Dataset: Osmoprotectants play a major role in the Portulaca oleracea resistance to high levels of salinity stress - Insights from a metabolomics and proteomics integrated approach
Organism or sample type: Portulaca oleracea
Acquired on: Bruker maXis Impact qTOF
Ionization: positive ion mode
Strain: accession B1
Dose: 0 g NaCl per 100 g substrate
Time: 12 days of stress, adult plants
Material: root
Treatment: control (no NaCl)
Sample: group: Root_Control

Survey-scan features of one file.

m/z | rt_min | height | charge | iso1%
316.9 | 9.77 | 8.8e2 | - | -
353.3 | 9.78 | 1.0e3 | - | -
362.9 | 9.79 | 1.4e3 | - | -
307.2 | 9.80 | 2.2e3 | - | -
983.7 | 9.80 | 8.2e2 | - | -
642.8 | 9.81 | 8.7e2 | - | -
310.9 | 9.82 | 2.1e3 | - | -
354.3 | 9.82 | 8.2e2 | - | -
378.9 | 9.82 | 8.8e2 | - | -
926.7 | 9.82 | 8.2e2 | - | -
388.2 | 9.83 | 9.2e2 | - | -
867.6 | 9.84 | 1.1e3 | - | -
838.6 | 9.84 | 1.1e3 | - | -
301.1 | 9.85 | 1.4e3 | - | -
327.2 | 9.86 | 1.6e3 | - | -
473.8 | 9.86 | 8.7e2 | - | -
836.6 | 9.87 | 9.5e2 | - | -
492.9 | 9.87 | 8.4e2 | - | -
307.2 | 9.87 | 2.4e3 | - | -
359.3 | 9.88 | 9.6e2 | - | -
495.8 | 9.89 | 1.1e3 | - | -
388.3 | 9.89 | 1.0e3 | - | -
378.9 | 9.89 | 8.8e2 | - | -
362.9 | 9.90 | 1.2e3 | - | -
877.6 | 9.90 | 9.0e2 | - | -
861.7 | 9.91 | 1.3e3 | - | -
835.6 | 9.91 | 9.4e2 | - | -
797.9 | 9.91 | 9.4e2 | - | -
1013.7 | 9.91 | 8.4e2 | - | -
777.9 | 9.91 | 8.3e2 | - | -
301.1 | 9.92 | 1.5e3 | - | -
623.5 | 9.92 | 1.4e3 | - | -
362.9 | 9.92 | 1.2e3 | - | -
700.5 | 9.92 | 1.1e3 | - | -
797.6 | 9.92 | 8.7e2 | - | -
307.2 | 9.93 | 2.1e3 | - | -
1013.2 | 9.93 | 1.3e3 | - | -
372.3 | 9.93 | 1.0e3 | - | -
897.1 | 9.93 | 9.2e2 | - | -
453.8 | 9.94 | 1.2e3 | - | -
925.7 | 9.94 | 1.1e3 | - | -
623.0 | 9.94 | 8.7e2 | - | -
430.9 | 9.95 | 9.2e2 | - | -
468.4 | 9.95 | 8.3e2 | - | -
693.6 | 9.95 | 8.2e2 | - | -
862.7 | 9.96 | 9.0e2 | - | -
758.5 | 9.96 | 8.7e2 | - | -
654.3 | 9.96 | 8.3e2 | - | -
762.6 | 9.96 | 8.2e2 | - | -
297.9 | 9.97 | 1.2e3 | - | -
693.6 | 9.97 | 9.3e2 | - | -
780.6 | 9.97 | 8.7e2 | - | -
307.2 | 9.97 | 2.2e3 | - | -
954.7 | 9.97 | 9.4e2 | - | -
509.8 | 9.97 | 8.2e2 | - | -
406.3 | 9.99 | 8.3e2 | - | -
307.2 | 10.00 | 2.0e3 | - | -
904.8 | 10.01 | 1.2e3 | - | -
461.4 | 10.02 | 1.0e3 | - | -
397.4 | 10.02 | 1.0e3 | - | -
816.9 | 10.03 | 8.4e2 | - | -
322.9 | 10.03 | 8.1e2 | - | -
301.2 | 10.04 | 1.2e3 | - | -
1041.7 | 10.04 | 1.0e3 | - | -
739.2 | 10.04 | 9.5e2 | - | -
623.5 | 10.05 | 1.8e3 | - | -
719.9 | 10.05 | 8.9e2 | - | -
642.8 | 10.07 | 1.0e3 | - | -
868.1 | 10.07 | 9.2e2 | - | -
639.5 | 10.07 | 9.1e2 | - | -
751.5 | 10.07 | 8.4e2 | - | -
661.8 | 10.07 | 8.9e2 | - | -
307.2 | 10.08 | 2.0e3 | - | -
301.1 | 10.08 | 1.6e3 | - | -
624.5 | 10.08 | 1.1e3 | - | -
797.9 | 10.08 | 9.6e2 | - | -
362.9 | 10.09 | 1.2e3 | - | -
758.9 | 10.09 | 9.8e2 | - | -
664.5 | 10.10 | 9.5e2 | - | -
984.7 | 10.11 | 8.8e2 | - | -
406.3 | 10.11 | 8.2e2 | - | -
637.5 | 10.12 | 8.7e2 | - | -
923.0 | 10.12 | 8.5e2 | - | -
505.9 | 10.12 | 1.4e3 | - | -
623.0 | 10.12 | 8.2e2 | - | -
925.7 | 10.13 | 8.6e2 | - | -
397.4 | 10.14 | 1.7e3 | - | -
587.5 | 10.15 | 2.1e3 | - | -
590.5 | 10.15 | 1.2e3 | - | -
954.7 | 10.15 | 9.0e2 | - | -
625.5 | 10.15 | 8.9e2 | - | -
353.3 | 10.15 | 8.3e2 | - | -
609.5 | 10.16 | 8.4e2 | - | -
327.2 | 10.17 | 1.4e3 | - | -
362.9 | 10.17 | 1.3e3 | - | -
611.5 | 10.17 | 1.1e3 | - | -
720.2 | 10.17 | 1.0e3 | - | -
955.2 | 10.17 | 9.1e2 | - | -
739.5 | 10.18 | 1.2e3 | - | -
839.1 | 10.18 | 8.8e2 | - | -
372.3 | 10.19 | 1.3e3 | - | -
700.8 | 10.19 | 1.2e3 | - | -
693.6 | 10.19 | 1.0e3 | - | -
388.2 | 10.19 | 9.9e2 | - | -
595.5 | 10.19 | 9.2e2 | - | -
797.6 | 10.20 | 1.1e3 | - | -
984.2 | 10.20 | 9.8e2 | - | -
430.9 | 10.20 | 9.8e2 | - | -
550.6 | 10.20 | 8.8e2 | - | -
855.6 | 10.20 | 8.7e2 | - | -
758.9 | 10.21 | 9.6e2 | - | -
781.1 | 10.21 | 8.9e2 | - | -
875.0 | 10.22 | 9.4e2 | - | -
473.8 | 10.22 | 8.6e2 | - | -
327.2 | 10.22 | 1.5e3 | - | -
623.5 | 10.22 | 9.0e2 | - | -
697.6 | 10.23 | 1.9e3 | - | -
778.2 | 10.23 | 1.1e3 | - | -
809.6 | 10.23 | 8.4e2 | - | -
722.5 | 10.25 | 1.2e3 | - | -
397.4 | 10.26 | 1.2e3 | - | -
526.4 | 10.27 | 9.4e2 | - | -
662.1 | 10.27 | 9.2e2 | - | -
894.3 | 10.27 | 8.9e2 | - | -
874.6 | 10.27 | 8.8e2 | - | -
835.7 | 10.27 | 9.9e2 | - | -
693.6 | 10.28 | 1.1e3 | - | -
406.3 | 10.28 | 8.4e2 | - | -
777.9 | 10.29 | 1.0e3 | - | -
523.9 | 10.29 | 8.7e2 | - | -
457.3 | 10.31 | 2.0e3 | - | -
868.1 | 10.31 | 8.4e2 | - | -
339.3 | 10.33 | 1.0e3 | - | -
681.2 | 10.33 | 8.8e2 | - | -
397.4 | 10.35 | 1.5e3 | - | -
620.6 | 10.35 | 8.8e2 | - | -
1013.2 | 10.36 | 1.1e3 | - | -
301.1 | 10.37 | 1.5e3 | - | -
960.0 | 10.37 | 8.7e2 | - | -
388.2 | 10.37 | 8.4e2 | - | -
409.4 | 10.38 | 1.1e3 | - | -
984.2 | 10.38 | 8.6e2 | - | -
324.1 | 10.38 | 8.6e2 | - | -
362.9 | 10.39 | 1.4e3 | - | -
839.6 | 10.39 | 1.2e3 | 1 | 84
823.6 | 10.39 | 1.2e3 | - | -
925.7 | 10.39 | 9.4e2 | - | -
839.1 | 10.39 | 9.3e2 | - | -
693.6 | 10.41 | 1.2e3 | - | -
362.9 | 10.41 | 1.1e3 | - | -
780.6 | 10.41 | 8.5e2 | - | -
836.3 | 10.41 | 9.8e2 | - | -
778.6 | 10.41 | 8.7e2 | - | -
397.4 | 10.42 | 2.0e3 | - | -
816.9 | 10.42 | 9.7e2 | - | -
486.3 | 10.42 | 8.9e2 | - | -
438.4 | 10.43 | 8.8e2 | - | -
697.6 | 10.44 | 2.0e3 | - | -
531.9 | 10.46 | 2.4e3 | - | -
351.1 | 10.46 | 2.1e3 | - | -
453.8 | 10.46 | 2.0e3 | - | -
1522.0 | 10.46 | 2.0e3 | - | -
378.9 | 10.46 | 1.8e3 | - | -
397.4 | 10.46 | 1.7e3 | - | -
495.8 | 10.46 | 1.6e3 | - | -
297.9 | 10.46 | 1.0e3 | - | -
398.4 | 10.46 | 9.9e2 | - | -
693.6 | 10.46 | 1.2e3 | - | -
299.2 | 10.46 | 9.0e2 | - | -
719.9 | 10.46 | 8.9e2 | - | -
661.8 | 10.48 | 9.0e2 | - | -
923.0 | 10.50 | 1.1e3 | - | -
926.7 | 10.50 | 8.6e2 | - | -
693.6 | 10.51 | 1.1e3 | - | -
406.3 | 10.51 | 8.3e2 | - | -
397.4 | 10.52 | 2.3e3 | - | -
327.2 | 10.52 | 1.4e3 | - | -
868.1 | 10.53 | 8.8e2 | - | -
307.2 | 10.54 | 2.2e3 | - | -
362.9 | 10.54 | 1.3e3 | - | -
681.5 | 10.54 | 8.7e2 | - | -
482.4 | 10.55 | 1.1e3 | - | -
523.9 | 10.55 | 1.1e3 | - | -
285.1 | 10.56 | 1.5e3 | - | -
1071.3 | 10.56 | 8.4e2 | - | -
327.2 | 10.56 | 2.0e3 | - | -
345.1 | 10.56 | 1.6e3 | - | -
549.4 | 10.56 | 9.2e2 | - | -
698.6 | 10.57 | 1.3e3 | 1 | 56
398.4 | 10.57 | 1.0e3 | - | -
835.9 | 10.57 | 9.0e2 | - | -
758.9 | 10.58 | 9.0e2 | - | -
780.6 | 10.58 | 8.3e2 | - | -
285.0 | 10.59 | 2.0e3 | - | -
692.6 | 10.60 | 2.3e3 | 1 | 63
715.6 | 10.61 | 1.4e3 | - | -
1522.0 | 10.61 | 8.9e2 | - | -
430.9 | 10.61 | 8.8e2 | - | -
983.7 | 10.61 | 8.3e2 | - | -
1013.2 | 10.62 | 1.1e3 | - | -
